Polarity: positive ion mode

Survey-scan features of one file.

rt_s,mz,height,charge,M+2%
614,316.317,4.1e1,1,-
615,141.986,3.3e1,-,-
615,199.172,3.0e1,-,-
616,121.101,3.1e1,-,-
616,376.304,4.6e1,-,-
616,181.122,4.4e1,-,-
617,346.290,7.4e1,-,-
617,254.219,5.7e1,-,-
617,213.148,4.5e1,-,-
617,142.991,4.3e1,-,-
618,187.924,3.4e1,-,-
618,338.236,5.5e1,-,-
618,199.168,3.9e1,-,-
618,390.322,3.7e1,-,-
618,397.239,3.7e1,-,-
620,293.210,5.2e1,-,-
620,140.995,9.7e1,-,-
621,139.990,7.2e1,-,-
621,119.959,3.1e1,-,-
621,622.282,3.9e1,-,-
621,178.988,3.9e1,-,-
621,156.991,3.1e1,-,-
622,382.260,4.5e1,-,-
623,316.321,4.2e1,-,-
623,158.962,4.1e1,-,-
623,106.908,3.3e1,-,-
623,376.308,4.9e1,-,-
625,476.276,3.8e1,-,-
625,354.284,3.7e1,-,-
625,397.234,3.5e1,-,-
625,621.266,4.1e1,-,-
626,518.325,6.6e1,-,-
626,102.506,3.3e1,-,-
627,245.879,3.4e1,-,-
627,100.959,4.0e1,-,-
628,622.271,3.6e1,-,-
630,142.992,4.7e1,-,-
630,137.965,4.8e1,-,-
630,142.987,4.0e1,-,-
630,316.321,3.6e1,-,-
633,114.958,3.6e1,-,-
633,133.932,3.2e1,-,-
634,243.884,6.9e1,-,-
634,141.986,4.1e1,-,-
635,158.963,3.9e1,-,-
635,140.994,9.2e1,-,-
635,245.883,3.6e1,-,-
635,119.960,3.1e1,-,-
636,177.055,6.4e1,-,-
636,181.121,3.7e1,-,-
636,476.274,3.0e1,-,-
637,112.516,3.9e1,-,-
637,147.934,9.8e1,-,-
637,141.959,3.7e1,-,-
638,518.314,4.2e1,-,-
639,149.933,8.8e1,-,-
639,142.989,5.0e1,-,-
639,354.289,3.5e1,-,-
639,316.322,3.3e1,-,-
639,108.516,3.3e1,-,-
640,140.952,5.2e1,-,-
641,359.236,3.3e1,-,-
642,141.983,4.0e1,-,-
643,178.990,3.7e1,-,-
645,293.209,3.3e1,-,-
647,243.884,7.6e1,-,-
648,141.985,3.8e1,-,-
649,408.264,5.1e1,-,-
649,158.962,3.2e1,-,-
650,125.966,3.8e1,-,-
650,133.976,5.7e1,-,-
650,135.972,3.5e1,-,-
650,100.961,3.4e1,-,-
651,391.272,3.7e1,-,-
651,101.966,7.7e1,-,-
652,140.993,1.1e2,-,-
652,518.326,3.0e1,-,-
655,137.965,4.7e1,-,-
655,125.967,3.5e1,-,-
656,245.884,4.2e1,-,-
657,140.994,8.2e1,-,-
657,114.958,4.3e1,-,-
658,245.879,4.6e1,-,-
660,100.956,3.8e1,-,-
661,140.995,8.8e1,-,-
662,145.955,9.9e1,-,-
662,154.966,5.6e1,-,-
662,391.274,3.9e1,-,-
662,408.266,4.8e1,-,-
665,245.882,4.8e1,-,-
665,673.299,8.4e1,-,-
666,158.965,3.1e1,-,-
668,140.952,5.9e1,-,-
669,101.507,1.0e2,-,-
669,705.305,3.5e1,-,-
670,113.965,3.1e1,-,-
670,125.964,3.9e1,-,-
671,154.968,5.1e1,-,-
671,478.294,4.7e1,-,-
672,245.879,4.2e1,-,-
673,391.274,4.3e1,-,-
673,141.981,4.8e1,-,-
674,673.299,6.2e1,-,-
674,102.128,3.2e1,-,-
674,520.341,7.0e1,-,-
674,408.261,5.1e1,-,-
676,186.979,6.2e1,-,-
676,133.932,3.7e1,-,-
677,408.267,5.5e1,1,-
677,223.990,3.3e1,-,-
677,102.506,3.5e1,-,-
678,141.957,3.5e1,-,-
678,705.311,3.1e1,-,-
678,154.966,5.2e1,-,-
679,135.972,3.0e1,-,-
679,124.963,3.0e1,-,-
680,140.955,5.7e1,-,-
680,177.053,5.2e1,-,-
681,478.298,3.7e1,-,-
681,116.962,3.1e1,-,-
682,284.906,3.0e1,-,-
682,147.933,1.1e2,-,-
684,478.293,4.4e1,-,-
685,701.311,8.9e1,-,-
685,457.174,9.3e1,2,-
685,700.308,4.9e1,-,-
685,673.305,4.6e1,-,-
686,520.335,4.7e1,-,-
686,669.289,4.7e1,-,-
686,112.517,3.9e1,-,-
686,114.957,3.4e1,-,-
687,702.315,4.4e1,-,-
688,145.955,9.5e1,-,-
688,178.989,3.1e1,-,-
689,672.318,5.9e1,-,-
689,153.960,3.1e1,-,-
689,243.884,9.5e1,1,-
689,137.962,3.3e1,-,-
690,700.317,5.5e1,-,-
690,140.954,4.4e1,-,-
691,114.961,3.5e1,-,-
693,154.967,5.6e1,-,-
694,149.024,5.2e1,-,-
694,125.967,3.7e1,-,-
694,669.279,3.3e1,-,-
694,135.970,3.0e1,-,-
695,142.990,4.2e1,-,-
695,140.949,4.0e1,-,-
695,407.252,3.4e1,-,-
695,147.934,9.4e1,-,-
695,114.958,4.7e1,-,-
696,112.519,3.0e1,-,-
697,397.382,9.7e1,-,-
698,139.988,8.6e1,-,-
698,113.016,4.0e1,-,-
699,154.967,5.4e1,-,-
699,140.994,9.0e1,-,-
700,142.991,4.0e1,-,-
700,113.965,3.4e1,-,-
700,223.987,3.1e1,-,-
701,397.380,9.4e1,-,-
701,669.287,3.1e1,-,-
701,186.978,5.7e1,-,-
702,100.959,3.6e1,-,-
702,125.965,3.1e1,-,-
703,184.987,1.3e2,-,-
703,186.981,7.2e1,-,-
704,101.966,7.6e1,-,-
704,245.884,4.9e1,-,-
704,137.964,3.3e1,-,-
707,140.954,4.9e1,-,-
708,571.473,3.1e1,-,-
708,700.309,3.1e1,-,-
708,702.311,3.4e1,-,-
708,223.990,3.1e1,-,-
709,284.909,3.3e1,-,-
710,454.294,6.0e1,-,-
710,102.131,3.1e1,-,-
713,599.419,4.4e1,-,-
713,427.212,4.2e1,-,-
713,496.338,8.9e1,1,-
714,113.015,3.2e1,-,-
714,613.412,7.7e1,-,-
714,140.996,7.2e1,-,-
714,427.206,4.9e1,-,-
714,703.290,3.6e1,-,-
715,398.383,3.2e1,-,-
715,277.178,5.6e1,-,-
717,497.338,3.4e1,-,-
717,701.301,3.1e1,-,-
717,245.879,5.1e1,-,-
717,142.990,4.4e1,-,-
718,614.417,3.8e1,-,-
718,137.966,3.4e1,-,-
719,297.085,3.1e1,-,-
719,673.286,4.0e1,-,-
719,141.983,3.3e1,-,-
720,571.477,3.2e1,-,-
721,689.289,3.5e1,-,-
721,140.992,1.0e2,-,-
